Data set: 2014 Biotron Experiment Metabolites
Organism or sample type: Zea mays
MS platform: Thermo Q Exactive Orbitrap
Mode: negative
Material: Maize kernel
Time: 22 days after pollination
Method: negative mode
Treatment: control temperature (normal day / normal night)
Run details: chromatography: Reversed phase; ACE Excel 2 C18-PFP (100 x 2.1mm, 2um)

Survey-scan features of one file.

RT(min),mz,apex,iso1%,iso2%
0.98,91.0031,5.3e6,-,-
0.99,71.0131,4.4e5,-,-
1.00,133.0142,1.1e8,4,1
1.00,89.0239,9.3e5,-,-
1.01,115.0034,5.4e6,-,-
1.01,96.9597,5.0e5,-,-
1.02,475.1299,1.1e7,18,4
1.02,839.2291,6.5e5,-,-
1.02,497.1122,7.8e5,-,-
1.03,88.9875,9.9e5,-,-
1.03,75.0080,6.7e5,-,-
1.04,96.9597,5.2e5,-,-
1.05,191.0194,2.2e6,8,-
1.09,309.0456,1.7e6,-,-
1.09,96.9692,1.2e6,-,-
1.09,517.1408,1.0e6,-,-
1.10,431.1041,2.8e6,16,-
1.11,89.0239,4.8e5,-,-
1.11,115.0034,4.4e6,-,-
1.11,201.0014,1.6e6,-,-
1.12,96.9597,4.4e5,-,-
1.14,289.0170,3.2e6,-,-
1.14,244.9909,6.6e5,-,-
1.15,75.0080,6.6e5,-,-
1.15,96.9597,4.5e5,-,-
1.16,331.0279,6.3e5,13,-
1.18,222.9831,5.0e5,-,-
1.19,112.9990,6.7e5,-,-
1.21,426.0218,9.8e5,11,-
1.22,75.0081,5.8e5,-,-
1.23,588.0738,4.4e5,-,-
1.23,431.1400,4.2e5,21,-
1.24,89.0240,2.1e6,-,-
1.27,156.9751,4.3e5,-,-
1.30,175.0244,1.7e7,7,-
1.30,243.0116,7.9e5,9,2
1.30,88.9875,6.2e6,-,-
1.31,89.0240,2.8e6,-,-
1.31,96.9597,4.3e5,-,-
1.32,157.0115,1.0e6,5,-
1.34,88.9875,7.4e6,-,-
1.35,91.0031,5.6e6,-,-
1.35,323.0282,2.8e6,10,3
1.38,88.9875,6.8e6,-,-
1.41,519.1573,2.8e6,21,6
1.41,587.1449,6.9e5,24,-
1.44,91.0032,5.5e6,-,-
1.48,91.0032,5.5e6,-,-
1.51,148.0437,7.7e5,-,-
1.51,216.0306,5.3e5,7,-
1.55,88.9875,7.0e6,-,-
1.56,91.0031,5.8e6,-,-
1.62,134.0471,3.4e6,-,-
1.62,150.0421,7.5e5,-,-
1.62,91.0031,5.8e6,-,-
1.64,133.0506,6.6e5,-,-
1.64,88.9875,7.7e6,-,-
1.64,91.0031,5.8e6,-,-
1.68,160.0615,4.7e5,8,-
1.68,306.0759,4.1e6,10,5
1.68,328.0578,1.1e6,11,5
1.69,88.9875,6.9e6,-,-
1.75,91.0031,5.7e6,-,-
1.80,88.9875,7.8e6,-,-
1.81,346.0549,2.3e6,10,2
1.81,414.0432,4.8e5,12,-
1.85,88.9875,6.7e6,-,-
1.93,88.9875,7.5e6,-,-
1.96,196.0222,5.6e5,-,-
1.96,128.0353,2.4e6,6,-
1.98,167.0207,2.2e6,-,-
2.00,88.9875,7.9e6,-,-
2.01,191.0195,1.1e7,-,-
2.01,91.0031,6.1e6,-,-
2.01,259.0067,6.1e5,9,-
2.03,88.9875,7.3e6,-,-
2.04,192.0231,7.6e5,-,-
2.04,280.9884,6.2e5,9,-
2.08,88.9875,7.5e6,-,-
2.10,91.0031,6.0e6,-,-
2.11,88.9875,7.3e6,-,-
2.16,88.9875,7.5e6,-,-
2.17,91.0031,6.0e6,-,-
2.17,161.0089,5.9e5,-,-
2.18,115.0034,1.7e6,5,1
2.19,182.9907,5.1e5,-,-
2.22,88.9875,8.5e6,-,-
2.22,91.0031,6.0e6,-,-
2.23,180.9732,1.1e6,-,-
2.23,242.9434,7.4e5,-,-
2.23,248.9602,5.7e5,6,-
2.27,164.9569,5.7e5,-,-
2.29,133.0506,5.3e5,-,-
2.30,91.0031,5.9e6,-,-
2.32,274.9763,4.4e5,9,-
2.37,91.0031,6.1e6,-,-
2.38,118.0226,2.6e6,2,-
2.38,185.0064,3.4e6,6,-
2.38,279.0097,1.2e6,9,2
2.38,200.9714,7.6e5,-,-
